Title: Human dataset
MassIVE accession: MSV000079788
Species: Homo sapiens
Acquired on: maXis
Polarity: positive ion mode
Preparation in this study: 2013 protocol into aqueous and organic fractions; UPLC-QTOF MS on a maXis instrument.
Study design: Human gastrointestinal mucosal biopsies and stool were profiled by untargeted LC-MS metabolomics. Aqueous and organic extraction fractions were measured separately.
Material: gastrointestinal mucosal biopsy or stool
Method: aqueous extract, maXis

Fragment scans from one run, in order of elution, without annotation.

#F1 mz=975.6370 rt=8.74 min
519.3248 | 4
518.3207 | 8
498.3434 | 8
497.3405 | 29
496.3386 | 100
478.3264 | 5
339.2899 | 5
184.0730 | 25
104.1073 | 13

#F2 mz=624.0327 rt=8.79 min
622.0284 | 100
558.0142 | 4
540.0043 | 14
477.9879 | 5

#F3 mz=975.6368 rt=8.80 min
523.3592 | 16
522.3523 | 17
518.3184 | 10
497.3447 | 21
496.3371 | 100
478.3283 | 10
339.2897 | 9
313.2741 | 8
286.1663 | 8
184.0729 | 55
159.0929 | 9
124.9999 | 8
110.0707 | 12
104.1067 | 15

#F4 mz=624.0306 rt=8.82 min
622.0291 | 100
558.0149 | 4
540.0050 | 12
477.9886 | 5

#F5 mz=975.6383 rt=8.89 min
523.3578 | 7
522.3522 | 22
497.3400 | 29
496.3381 | 100
478.3278 | 6
184.0732 | 31
104.1062 | 18

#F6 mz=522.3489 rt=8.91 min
522.3473 | 16
504.3357 | 4
339.2832 | 5
185.0731 | 6
184.0714 | 100
124.9981 | 8
104.1058 | 19

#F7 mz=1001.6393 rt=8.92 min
524.3542 | 6
523.3482 | 29
522.3460 | 100
504.3347 | 6
184.0702 | 19
104.1059 | 11

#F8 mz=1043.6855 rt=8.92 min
1043.6891 | 11
545.3298 | 5
544.3252 | 6
523.3499 | 31
522.3461 | 100
504.3355 | 7
185.0721 | 5
184.0708 | 37
104.1054 | 23

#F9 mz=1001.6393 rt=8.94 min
524.3488 | 5
523.3497 | 29
522.3463 | 100
504.3347 | 5
480.2988 | 6
339.2827 | 7
185.0728 | 4
184.0698 | 27
104.1046 | 13

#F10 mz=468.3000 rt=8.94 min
457.1885 | 7
403.8573 | 6
328.2861 | 21
327.2825 | 100
311.9471 | 6
297.2924 | 8
296.2874 | 15
271.2657 | 5
251.0620 | 7
216.0562 | 8
155.0079 | 9
147.1216 | 6
144.0995 | 7
98.9820 | 6

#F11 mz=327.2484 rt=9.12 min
327.2514 | 100
311.3108 | 13
258.0266 | 14
229.9846 | 14
223.0733 | 21
215.8887 | 20
214.2039 | 17
210.8866 | 19
201.9248 | 13
195.8839 | 17
195.0800 | 13
152.0608 | 20
125.1016 | 13
125.0016 | 13

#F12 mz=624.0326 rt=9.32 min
622.0290 | 100
540.0048 | 13
477.9886 | 5

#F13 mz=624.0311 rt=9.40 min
622.0290 | 100
540.0052 | 11
477.9883 | 5

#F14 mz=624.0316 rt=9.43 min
622.0287 | 100
558.0148 | 5
540.0046 | 14
477.9873 | 7

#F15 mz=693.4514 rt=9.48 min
693.4531 | 100
542.9335 | 6
539.9825 | 7
538.9622 | 7
337.9756 | 6
335.1350 | 6
313.1261 | 6
262.0992 | 6
227.1497 | 7
226.1036 | 9
184.0672 | 13
166.0514 | 8
152.0501 | 11
78.8748 | 6

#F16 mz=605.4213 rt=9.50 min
605.4203 | 100
342.3082 | 4
341.2990 | 3
330.9339 | 3
327.2198 | 3
325.1771 | 5
322.0142 | 3
302.1437 | 3
301.1386 | 7
256.9645 | 2
223.2580 | 4
217.1963 | 3
137.0613 | 2
104.1060 | 3

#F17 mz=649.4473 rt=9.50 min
649.4462 | 100
647.1387 | 6
510.3902 | 11
509.3742 | 16
504.1025 | 6
476.1568 | 6
453.3102 | 6
396.7484 | 6
375.2386 | 8
304.9866 | 6
301.1331 | 10
189.1108 | 6
185.1275 | 6
184.0743 | 10

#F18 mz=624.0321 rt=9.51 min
622.0291 | 100
558.0157 | 5
540.0044 | 15
477.9884 | 5

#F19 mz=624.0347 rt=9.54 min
622.0287 | 100
558.0149 | 5
540.0046 | 12
477.9881 | 5

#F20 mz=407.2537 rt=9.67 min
400.7136 | 6
361.0078 | 7
326.3000 | 7
315.2322 | 8
280.1094 | 11
267.1613 | 7
266.0546 | 6
262.0397 | 7
223.0347 | 6
214.9989 | 7
185.0274 | 6
169.0257 | 100
133.0637 | 10
113.0001 | 66

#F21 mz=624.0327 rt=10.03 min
622.0287 | 100
540.0045 | 10

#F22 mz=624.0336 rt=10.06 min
622.0290 | 100
558.0155 | 4
540.0046 | 12
477.9879 | 6

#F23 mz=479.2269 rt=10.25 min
479.2246 | 100
389.1753 | 6
359.1654 | 6
343.1992 | 7
341.3054 | 16
339.2833 | 12
273.2914 | 6
254.1081 | 7
239.0248 | 6
189.0193 | 6
159.0999 | 7
152.0002 | 7
146.9937 | 6
98.9906 | 7

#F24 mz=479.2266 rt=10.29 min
479.2295 | 100
477.3146 | 16
362.1077 | 14
341.3021 | 36
308.1436 | 13
294.7198 | 15
266.9081 | 13
245.0643 | 13
203.0367 | 17
140.9946 | 13
121.1033 | 13
117.0718 | 14
116.9678 | 13
112.9991 | 12

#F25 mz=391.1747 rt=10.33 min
391.1756 | 100
371.0931 | 11
303.1781 | 22
298.0013 | 10
296.9796 | 10
293.1384 | 10
266.0837 | 10
218.0055 | 10
199.1467 | 10
197.9899 | 13
190.0934 | 11
172.0393 | 10
155.0103 | 10
98.9822 | 17

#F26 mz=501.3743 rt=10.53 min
501.3729 | 100
397.1722 | 5
313.2042 | 3
261.9368 | 3
209.0857 | 3
205.0697 | 3
200.0595 | 3
195.0613 | 3
195.0058 | 6
184.9436 | 3
160.0188 | 3
146.9816 | 3
145.0122 | 3
127.9974 | 3

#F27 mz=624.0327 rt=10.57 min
622.0292 | 100
540.0051 | 13
477.9880 | 6
393.9702 | 4

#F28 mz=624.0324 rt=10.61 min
622.0290 | 100
558.0150 | 6
540.0053 | 15
477.9886 | 5

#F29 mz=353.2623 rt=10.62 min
199.0260 | 74
190.9969 | 41
189.0054 | 73
187.0084 | 33
185.0097 | 100
181.0482 | 36
174.9871 | 39
170.9933 | 49
167.0346 | 34
157.0154 | 47
156.9774 | 32
152.9944 | 37
142.9989 | 39
130.9992 | 80

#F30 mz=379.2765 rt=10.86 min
379.2785 | 100
377.3098 | 17
332.1350 | 13
311.1903 | 10
308.0874 | 11
286.1239 | 12
283.0575 | 11
235.2507 | 11
213.0421 | 11
181.0050 | 10
163.1448 | 10
143.1041 | 10
100.0482 | 11
62.9527 | 13

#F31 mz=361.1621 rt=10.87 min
223.0235 | 43
189.0041 | 56
185.0077 | 71
176.9927 | 64
169.0124 | 58
166.9991 | 55
164.9940 | 59
154.9970 | 59
153.9882 | 44
151.0029 | 41
150.9795 | 56
142.9977 | 43
140.9830 | 55
130.9983 | 100

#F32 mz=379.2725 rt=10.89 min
379.2717 | 100
377.1901 | 13
335.1813 | 19
256.0690 | 13
254.1432 | 14
245.0150 | 14
208.0158 | 22
206.0652 | 13
172.9828 | 15
167.0403 | 17
161.0022 | 14
152.0137 | 13
145.0958 | 16
135.0952 | 14

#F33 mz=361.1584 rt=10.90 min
223.0198 | 66
211.0219 | 68
189.0021 | 62
185.0058 | 91
181.0099 | 79
170.9917 | 80
166.9950 | 100
165.0164 | 73
164.9925 | 64
154.9964 | 84
151.0009 | 62
150.9773 | 71
142.9953 | 81
140.9824 | 66

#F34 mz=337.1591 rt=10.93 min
201.0188 | 31
199.0232 | 32
190.9984 | 67
189.0005 | 100
185.0025 | 37
184.9821 | 42
174.9861 | 55
170.9915 | 49
167.0311 | 31
153.0186 | 49
152.9940 | 38
142.9951 | 46
140.9801 | 35
130.9980 | 42

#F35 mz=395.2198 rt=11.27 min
313.1647 | 37
199.0008 | 33
190.9999 | 40
189.0053 | 87
185.0093 | 70
184.9830 | 54
181.0511 | 43
174.9895 | 100
173.0098 | 79
170.9942 | 88
167.0356 | 34
158.9957 | 62
156.9778 | 44
130.9994 | 39

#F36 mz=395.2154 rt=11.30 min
331.1748 | 35
313.1636 | 25
213.0396 | 25
203.0196 | 27
199.0214 | 31
190.9995 | 22
189.0026 | 70
187.0233 | 24
185.0050 | 34
184.9838 | 40
174.9874 | 100
173.0096 | 52
170.9928 | 32
158.9938 | 45

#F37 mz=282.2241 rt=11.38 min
282.2243 | 100
233.9025 | 7
230.8692 | 8
212.1422 | 9
211.1361 | 15
210.8869 | 7
210.1287 | 7
187.9311 | 7
161.1312 | 7
150.0290 | 8
149.0241 | 8
135.1016 | 9
134.0968 | 77
106.0817 | 7

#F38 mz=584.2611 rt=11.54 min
584.2612 | 6
300.1412 | 16
299.1376 | 100
286.1285 | 19
271.1409 | 4
271.1079 | 5
269.1033 | 5

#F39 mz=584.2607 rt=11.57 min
584.2589 | 4
558.0217 | 6
301.1447 | 6
300.1403 | 20
299.1383 | 100
297.1232 | 6
286.1298 | 17
271.1394 | 5
269.1038 | 5
227.1135 | 8

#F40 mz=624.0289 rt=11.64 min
622.0256 | 100
558.0123 | 6
540.0021 | 14
477.9854 | 7
475.9895 | 4
393.9669 | 4

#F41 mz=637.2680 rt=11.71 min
637.2676 | 50
583.2144 | 16
582.2120 | 30
581.2088 | 100
526.1476 | 15
525.1510 | 42
469.0905 | 15
449.1208 | 6
394.0647 | 12
393.0637 | 45
338.0089 | 5
337.0039 | 33
239.0320 | 12
147.1089 | 13

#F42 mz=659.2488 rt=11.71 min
659.2487 | 100
583.2156 | 5
354.1610 | 4
339.1585 | 9
337.1561 | 3
336.1560 | 4
314.2769 | 3
313.2488 | 3
284.0965 | 3
252.0671 | 3
224.0413 | 3
141.9638 | 4
134.0280 | 4
117.0882 | 3

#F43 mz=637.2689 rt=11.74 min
637.2685 | 34
583.2154 | 10
582.2111 | 42
581.2084 | 100
527.1561 | 6
526.1504 | 19
525.1490 | 73
469.0918 | 11
394.0636 | 11
393.0632 | 78
338.0095 | 8
337.0035 | 70
239.0312 | 11
147.1074 | 22

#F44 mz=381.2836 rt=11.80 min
203.0150 | 51
199.0200 | 49
188.9986 | 100
187.0018 | 28
185.0049 | 50
174.9833 | 46
172.9827 | 29
170.9896 | 66
167.0302 | 40
167.0077 | 34
157.0133 | 26
154.9946 | 38
132.9914 | 28
130.9948 | 75

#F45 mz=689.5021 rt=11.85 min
689.4990 | 100
687.9070 | 9
613.3846 | 9
535.8711 | 9
518.2434 | 9
478.3006 | 8
457.9722 | 9
371.1697 | 12
307.0022 | 9
274.9969 | 10
221.1230 | 8
184.8878 | 9
159.9626 | 9
155.0137 | 11

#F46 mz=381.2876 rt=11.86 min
201.0179 | 32
199.0229 | 48
198.9938 | 34
197.0582 | 30
190.9951 | 40
188.9997 | 100
187.0022 | 41
185.0059 | 80
184.9804 | 46
181.0215 | 36
174.9830 | 51
172.9862 | 31
170.9895 | 86
130.9955 | 38

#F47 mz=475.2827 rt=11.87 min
473.2513 | 28
442.2318 | 12
382.8338 | 12
364.1678 | 18
363.1641 | 56
339.2776 | 14
322.9635 | 13
308.1035 | 34
307.1045 | 100
282.7049 | 13
252.0455 | 23
251.0401 | 62
237.0547 | 12
232.0470 | 12

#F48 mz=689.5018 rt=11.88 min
689.5024 | 100
663.0867 | 10
630.4383 | 10
602.0087 | 10
519.9841 | 11
461.1012 | 13
406.2362 | 11
399.2832 | 11
366.1483 | 10
329.1513 | 13
327.2428 | 12
323.2597 | 10
316.1555 | 11
124.0876 | 13

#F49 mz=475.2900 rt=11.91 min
473.2540 | 30
430.6754 | 15
381.2021 | 14
364.1703 | 20
363.1670 | 92
339.2820 | 33
321.2009 | 21
308.1053 | 15
307.3148 | 19
307.1039 | 100
259.1626 | 16
256.9721 | 14
252.0476 | 24
251.0438 | 88

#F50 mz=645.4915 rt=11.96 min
645.4885 | 100
508.8625 | 11
501.9673 | 10
360.9475 | 11
350.1421 | 10
322.0485 | 11
288.7986 | 10
256.9838 | 10
255.0945 | 12
245.0737 | 11
234.0206 | 11
199.9837 | 10
179.0125 | 12
152.0075 | 11

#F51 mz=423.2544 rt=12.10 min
341.1998 | 57
189.0087 | 75
187.0257 | 77
187.0062 | 47
185.0104 | 55
184.9858 | 48
174.9924 | 100
173.0108 | 85
172.9912 | 50
170.9954 | 76
167.0365 | 58
158.9956 | 92
153.0218 | 48
145.0166 | 66

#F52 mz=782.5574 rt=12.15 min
782.5583 | 29
724.4918 | 5
723.4889 | 18
600.5045 | 7
599.4916 | 26
577.5121 | 9
518.7021 | 4
184.0712 | 100
164.9858 | 6
146.9797 | 41
118.0116 | 4

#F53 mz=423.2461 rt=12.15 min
359.2051 | 46
203.0195 | 50
199.0238 | 54
195.0633 | 41
189.0027 | 84
185.0077 | 63
177.0043 | 41
174.9881 | 54
173.0092 | 100
170.9923 | 60
160.9897 | 39
158.9931 | 66
142.9987 | 40
130.9975 | 47

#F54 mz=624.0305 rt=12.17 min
622.0259 | 100
540.0028 | 12
477.9855 | 6

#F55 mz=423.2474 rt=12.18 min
359.2049 | 35
341.1950 | 43
199.0266 | 34
198.9990 | 44
191.0030 | 35
189.0043 | 65
185.0101 | 37
184.9830 | 46
176.9839 | 56
174.9873 | 96
173.0075 | 98
170.9940 | 78
158.9932 | 100
140.9944 | 43

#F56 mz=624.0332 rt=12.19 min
622.0300 | 100
558.0148 | 5
540.0060 | 13
477.9897 | 5

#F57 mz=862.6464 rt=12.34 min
845.6359 | 10
682.5844 | 9
522.5450 | 12
521.5241 | 32
520.5231 | 50
502.5121 | 10
490.5084 | 8
286.0061 | 8
284.0066 | 8
282.2854 | 14
265.2789 | 24
264.2748 | 100
252.2836 | 11
184.0820 | 10

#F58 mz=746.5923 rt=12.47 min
607.5647 | 7
606.5709 | 21
605.5690 | 34
322.3334 | 6
265.2564 | 6
186.0967 | 6
185.0819 | 10
184.0791 | 100
175.9253 | 7
168.1149 | 6
149.1390 | 8
145.9783 | 5
125.0012 | 5
109.1025 | 5

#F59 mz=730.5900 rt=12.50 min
592.5176 | 7
477.3945 | 6
448.6840 | 7
392.3002 | 6
340.3028 | 26
339.2953 | 41
337.2834 | 9
265.2620 | 9
189.0234 | 8
184.0785 | 100
183.7803 | 6
135.1230 | 15
125.0062 | 9
102.1088 | 6

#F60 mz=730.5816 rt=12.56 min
589.5613 | 7
506.6757 | 5
392.2989 | 11
341.3180 | 5
340.2992 | 10
339.2955 | 44
337.2798 | 7
308.3266 | 7
265.2523 | 5
184.0757 | 100
163.1494 | 7
149.0347 | 7
124.9990 | 5
75.0115 | 5

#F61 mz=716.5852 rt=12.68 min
699.5772 | 11
573.4990 | 11
537.5204 | 8
536.5197 | 9
520.5249 | 8
519.5122 | 9
518.5052 | 32
506.5028 | 14
282.2829 | 22
265.2800 | 14
264.2749 | 100
252.2759 | 31
185.0792 | 9
184.0784 | 68

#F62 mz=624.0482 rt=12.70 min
622.0446 | 100
558.0294 | 4
540.0190 | 13
478.0004 | 6

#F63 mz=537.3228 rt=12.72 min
537.3249 | 100
535.3309 | 11
467.7526 | 13
464.3625 | 12
414.1042 | 13
328.1890 | 11
315.0039 | 11
313.2143 | 12
276.9547 | 12
274.9701 | 11
267.9323 | 13
242.8475 | 12
203.0277 | 12
181.0333 | 12

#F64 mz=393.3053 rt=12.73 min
393.3060 | 31
349.1986 | 13
323.2520 | 11
307.1223 | 11
264.2742 | 15
215.9026 | 11
199.0025 | 11
195.0717 | 15
187.0336 | 18
181.0570 | 12
174.9914 | 19
149.0255 | 100
146.9971 | 16
121.0280 | 15

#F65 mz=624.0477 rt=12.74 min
622.0427 | 100
558.0289 | 5
540.0175 | 13
477.9988 | 6

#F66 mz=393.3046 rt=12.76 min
393.3027 | 15
331.1819 | 9
236.2357 | 9
209.0839 | 9
193.0583 | 8
189.0105 | 14
185.0155 | 9
181.0356 | 9
174.9936 | 9
173.0162 | 13
170.9967 | 9
159.0025 | 13
150.0321 | 9
149.0263 | 100

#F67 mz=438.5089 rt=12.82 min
438.5093 | 100
389.1945 | 16
331.1892 | 14
315.1679 | 12
242.2992 | 17
223.9431 | 12
188.0064 | 13
181.0618 | 15
178.9841 | 12
169.0234 | 15
166.0675 | 12
144.9719 | 12
125.0063 | 12
113.0011 | 21

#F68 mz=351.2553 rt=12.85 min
349.3117 | 10
349.1844 | 15
330.8421 | 10
284.2907 | 15
265.2772 | 24
264.3275 | 15
264.2728 | 26
249.1525 | 10
228.1355 | 11
185.0793 | 11
184.0754 | 100
163.1547 | 11
125.0023 | 16
111.1053 | 10

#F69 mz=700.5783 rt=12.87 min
682.5662 | 9
521.5152 | 9
520.5145 | 14
502.5045 | 4
339.2918 | 6
283.2838 | 4
282.2807 | 18
265.2743 | 31
264.2712 | 94
256.2682 | 5
252.2702 | 12
184.0758 | 100

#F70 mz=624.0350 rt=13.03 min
622.0317 | 100
558.0152 | 4
540.0079 | 13
477.9911 | 5

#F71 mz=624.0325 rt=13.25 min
622.0284 | 100
558.0153 | 5
540.0050 | 13
477.9879 | 5
393.9701 | 5

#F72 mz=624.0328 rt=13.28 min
622.0286 | 100
558.0132 | 5
540.0042 | 13
477.9877 | 6

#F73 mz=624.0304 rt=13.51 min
622.0267 | 100
558.0153 | 5
540.0024 | 14
477.9853 | 6
393.9672 | 4

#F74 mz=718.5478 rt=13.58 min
579.5334 | 13
578.5307 | 43
577.5262 | 100
576.5140 | 8
575.5107 | 18
339.2926 | 5
313.2775 | 4
308.3009 | 5
265.2553 | 9
239.2389 | 9
184.0755 | 16
121.1043 | 5
109.1031 | 5

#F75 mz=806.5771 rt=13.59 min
806.5770 | 25
804.5639 | 11
748.5069 | 15
747.4982 | 19
745.4847 | 12
624.5109 | 10
623.5101 | 33
622.4896 | 10
621.4924 | 10
601.5309 | 13
489.2372 | 7
185.0820 | 8
184.0750 | 100
146.9840 | 49

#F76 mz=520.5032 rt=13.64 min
520.4993 | 7
503.4869 | 6
283.2809 | 9
282.3400 | 6
282.2771 | 35
265.2687 | 20
264.2658 | 100
253.2666 | 9
252.2639 | 25
250.2517 | 15
238.2292 | 7
205.1931 | 7
184.0693 | 8
83.8915 | 5

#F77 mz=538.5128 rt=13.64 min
283.2787 | 5
282.2758 | 17
265.2684 | 24
264.2660 | 100
252.2654 | 13

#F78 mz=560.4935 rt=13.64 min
560.4954 | 100
557.4269 | 5
557.3817 | 5
513.3607 | 5
494.8979 | 6
390.2547 | 6
285.3002 | 6
284.1297 | 5
265.2618 | 5
264.2656 | 5
259.1016 | 6
199.1058 | 5
195.1179 | 5
155.0626 | 6

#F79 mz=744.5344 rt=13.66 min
605.5247 | 16
604.5215 | 49
603.5204 | 100
602.5066 | 10
601.5051 | 17
339.2802 | 9
308.2833 | 7
265.2466 | 11
263.2298 | 5
184.0685 | 16
153.1200 | 5
135.1149 | 6
111.1126 | 6
95.0837 | 5

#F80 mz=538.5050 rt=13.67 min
283.2766 | 4
282.2725 | 17
265.2650 | 18
264.2621 | 100
252.2610 | 12

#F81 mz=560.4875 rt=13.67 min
560.4855 | 100
558.4382 | 7
557.2129 | 3
541.9707 | 5
517.3427 | 4
334.3597 | 3
321.6703 | 4
305.2336 | 5
303.2227 | 3
267.1457 | 3
265.2582 | 4
175.0021 | 4
173.0878 | 3
117.0877 | 6

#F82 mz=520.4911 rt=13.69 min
282.2685 | 16
266.2622 | 5
265.2623 | 25
264.2587 | 100
256.2536 | 7
252.2594 | 13

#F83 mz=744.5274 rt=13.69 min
605.5198 | 12
604.5170 | 43
603.5135 | 100
602.5015 | 10
601.4989 | 17
339.2773 | 7
308.2854 | 10
265.2422 | 9
263.2273 | 4
247.2295 | 5
184.0660 | 12
121.0970 | 7
111.1128 | 5
109.0962 | 5

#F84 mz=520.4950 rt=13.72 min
283.2743 | 5
282.2704 | 18
265.2636 | 25
264.2610 | 100
252.2615 | 16

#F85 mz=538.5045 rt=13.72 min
282.2712 | 16
265.2645 | 17
264.2617 | 100
252.2617 | 11

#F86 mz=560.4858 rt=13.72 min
560.4854 | 100
551.7349 | 2
527.4311 | 2
434.9685 | 3
398.0419 | 2
395.2589 | 2
378.2748 | 2
362.3670 | 2
264.2612 | 5
262.2467 | 5
262.2036 | 2
141.0505 | 3
109.0983 | 2
96.0516 | 2

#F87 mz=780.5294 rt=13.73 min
780.5306 | 49
722.4623 | 20
721.4575 | 22
599.4933 | 6
598.4721 | 22
597.4704 | 39
576.4948 | 6
575.5842 | 5
575.4923 | 25
465.2226 | 12
386.2670 | 10
185.0675 | 7
184.0681 | 100
146.9781 | 44

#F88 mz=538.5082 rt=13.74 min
282.2731 | 15
265.2665 | 19
264.2637 | 100
252.2635 | 12

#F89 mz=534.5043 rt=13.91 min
520.5241 | 4
520.4862 | 7
282.2689 | 22
265.2604 | 7
264.2588 | 100
256.2506 | 7
252.2587 | 23

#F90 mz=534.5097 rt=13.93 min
520.4971 | 6
490.4730 | 5
282.2706 | 23
264.2613 | 100
252.2602 | 21
236.2324 | 4

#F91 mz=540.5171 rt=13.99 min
522.5070 | 6
284.2875 | 4
283.2888 | 4
283.2782 | 4
283.2701 | 7
282.2713 | 17
266.2687 | 5
265.2654 | 36
264.2602 | 100
256.2545 | 6
253.2604 | 7
252.2618 | 11
